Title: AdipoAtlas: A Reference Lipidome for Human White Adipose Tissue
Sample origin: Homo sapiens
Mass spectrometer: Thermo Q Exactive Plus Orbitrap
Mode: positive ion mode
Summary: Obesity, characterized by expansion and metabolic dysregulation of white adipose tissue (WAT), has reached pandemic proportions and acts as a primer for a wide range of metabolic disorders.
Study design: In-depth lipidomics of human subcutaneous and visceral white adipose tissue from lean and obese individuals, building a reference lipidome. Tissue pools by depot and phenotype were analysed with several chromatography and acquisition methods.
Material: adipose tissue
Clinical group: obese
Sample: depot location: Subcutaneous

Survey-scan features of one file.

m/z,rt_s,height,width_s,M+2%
510.488,964,4.6e6,10,6
146.980,964,4.0e6,5,-
114.092,964,1.4e6,12,-
759.587,964,3.8e6,6,11
164.013,964,9.8e5,50,-
764.542,965,2.7e6,5,9
580.493,965,2.7e6,9,7
339.289,965,2.4e6,5,-
742.561,965,1.8e6,6,-
808.584,965,1.8e6,5,17
551.503,965,1.5e6,5,7
766.575,965,9.3e5,7,24
585.449,965,7.8e5,8,-
569.541,965,7.7e5,5,-
568.303,965,7.4e5,5,-
797.529,965,6.7e5,7,-
722.511,965,6.6e5,5,21
716.566,965,6.0e5,5,-
430.375,965,6.0e5,5,-
691.575,965,5.9e5,8,-
376.395,965,5.4e5,3,-
714.542,965,5.2e5,11,-
740.558,966,4.7e6,10,-
368.388,966,3.1e6,9,-
545.456,966,6.3e5,8,-
236.071,967,1.2e6,11,-
184.073,967,4.5e6,3,-
125.986,967,1.0e6,49,-
558.485,969,4.5e6,10,9
518.493,969,4.5e6,11,8
741.561,969,2.0e6,12,-
125.000,969,1.6e6,5,-
770.569,969,1.4e6,11,15
862.624,969,1.2e6,6,17
884.606,969,1.1e6,8,14
739.525,969,5.1e5,3,-
146.980,969,3.9e6,5,-
118.065,970,2.0e6,6,-
371.264,970,1.3e6,11,-
141.000,971,4.5e6,8,-
214.095,971,1.4e6,53,-
703.607,971,1.4e6,5,-
703.600,971,7.5e5,3,-
703.533,971,6.8e5,12,-
232.119,972,1.0e6,51,-
102.092,972,3.5e6,4,-
149.023,972,1.9e6,25,-
125.000,972,1.9e6,9,-
146.980,973,3.6e6,5,-
722.548,973,1.1e6,8,-
185.077,973,7.7e5,7,-
757.042,973,5.2e5,12,-
832.584,973,2.9e6,13,20
828.550,973,2.1e6,15,17
1406.141,974,5.6e6,6,40
726.057,974,2.7e6,13,-
114.092,974,1.4e6,3,-
742.534,974,9.8e5,12,-
175.891,974,7.4e5,15,-
704.545,974,7.2e5,13,-
104.107,974,5.6e5,20,-
790.574,974,5.2e6,16,-
445.367,974,1.0e6,15,-
1076.839,974,6.8e5,9,-
809.577,975,8.4e5,11,-
141.000,975,4.5e6,7,-
102.092,976,2.7e6,2,-
146.980,977,3.9e6,4,-
791.577,977,2.6e6,14,-
103.956,977,1.3e6,4,-
1441.214,977,1.0e6,9,52
1428.123,977,8.9e5,10,-
1409.104,977,7.0e5,8,-
185.077,977,6.7e5,9,-
177.055,977,2.1e6,16,-
741.530,977,1.9e6,14,-
742.575,977,5.7e5,10,-
214.084,978,1.3e6,23,-
544.303,979,2.6e6,13,-
103.956,979,1.3e6,26,-
766.538,979,5.9e5,17,-
114.092,980,1.3e6,15,-
585.449,980,6.5e5,8,-
762.634,980,6.1e5,13,-
737.640,980,1.6e6,12,-
743.092,980,6.7e5,9,-
146.980,981,4.0e6,6,-
703.607,981,8.3e5,5,-
728.519,982,3.0e6,10,-
793.543,982,2.5e6,17,-
786.540,982,1.5e6,11,-
361.273,982,1.4e6,9,-
526.293,982,9.4e5,11,-
545.307,982,8.3e5,11,-
828.615,982,6.4e5,6,-
141.000,983,3.9e6,3,-
102.092,983,2.3e6,4,-
764.522,984,6.5e5,10,-
729.523,984,1.2e6,10,-
118.065,985,2.2e6,10,-
146.980,986,3.2e6,11,-
823.525,986,8.3e5,17,-
709.547,986,5.7e5,12,-
751.571,986,1.7e6,17,23
740.045,986,8.7e5,6,-
141.000,987,4.2e6,5,-
732.586,988,6.0e5,7,-
782.605,989,6.4e5,4,-
735.562,989,3.0e6,12,-
102.092,989,2.7e6,6,-
792.590,989,2.2e6,12,-
722.511,989,1.8e6,11,-
822.522,989,1.8e6,16,-
606.509,989,1.4e6,11,-
770.509,989,1.0e6,16,-
752.558,989,8.0e5,14,-
755.037,990,6.0e5,9,-
141.000,991,4.0e6,3,-
184.073,992,5.7e6,4,-
782.606,992,9.3e5,3,-
723.515,992,8.3e5,11,-
748.527,992,6.6e5,13,26
607.512,992,6.3e5,8,-
771.512,992,5.3e5,10,-
740.558,992,4.2e6,14,-
731.596,992,1.6e6,12,24
184.073,993,4.8e6,4,-
785.578,993,4.7e6,9,4
766.574,993,3.6e6,13,14
780.044,993,1.2e6,10,-
810.590,994,4.8e6,13,-
821.528,994,7.8e5,9,-
670.148,994,5.2e5,7,-
118.065,995,2.1e6,4,-
141.000,995,4.3e6,4,-
830.566,996,3.1e6,11,-
872.538,996,2.0e6,12,-
114.092,996,1.4e6,25,-
779.543,996,1.4e6,11,-
820.524,996,1.2e6,12,-
782.606,996,1.0e6,5,-
811.593,996,1.0e6,13,-
805.052,997,9.2e5,9,-
141.000,998,4.6e6,3,-
118.065,998,2.0e6,6,-
214.084,998,1.3e6,13,-
232.119,998,8.7e5,9,-
146.980,998,3.2e6,4,-
159.011,998,1.8e6,82,-
149.023,998,1.7e6,8,-
578.511,999,2.6e6,10,-
793.052,999,8.7e5,10,-
101.079,999,8.0e5,118,-
574.313,999,6.5e5,9,-
1360.074,999,5.8e5,5,-
579.515,1001,1.1e6,10,-
792.551,1001,1.1e6,8,-
214.084,1002,1.5e6,13,-
1336.074,1002,8.3e5,8,51
146.980,1003,3.1e6,10,-
834.599,1003,1.6e6,15,17
520.436,1003,7.1e5,11,-
717.590,1003,1.2e6,14,15
767.542,1003,8.9e5,12,-
759.607,1003,8.4e5,5,-
655.138,1003,5.4e5,12,-
103.956,1005,8.0e5,2,-
118.065,1006,2.1e6,10,-
769.559,1006,6.7e5,14,-
754.573,1006,6.4e5,12,-
728.558,1006,5.5e5,13,-
807.570,1006,2.2e6,40,-
740.522,1006,2.1e6,10,-
787.593,1006,1.8e6,11,-
610.183,1006,1.1e6,10,-
797.527,1006,1.1e6,18,-
196.170,1006,5.6e5,967,-
768.590,1006,5.5e5,12,-
632.524,1007,1.7e6,9,-
759.608,1007,1.3e6,8,-
766.537,1007,1.2e6,9,-
189.640,1007,1.1e6,12,-
524.503,1007,6.4e5,7,-
1172.840,1007,6.6e5,7,-
141.000,1008,4.4e6,4,-
782.055,1008,5.7e5,14,-
214.095,1009,1.3e6,11,-
758.522,1009,8.4e5,13,-
770.061,1009,7.2e5,11,-
633.528,1009,5.7e5,8,-
429.372,1009,5.2e5,19,-
791.577,1010,4.9e6,12,6
102.092,1010,3.5e6,4,-
758.605,1010,2.9e6,11,-
796.524,1010,2.1e6,20,-
816.589,1010,2.0e6,11,19
812.556,1010,6.6e5,15,-
806.566,1010,4.6e6,39,-
781.052,1010,2.4e6,16,-
758.598,1010,1.6e6,11,-
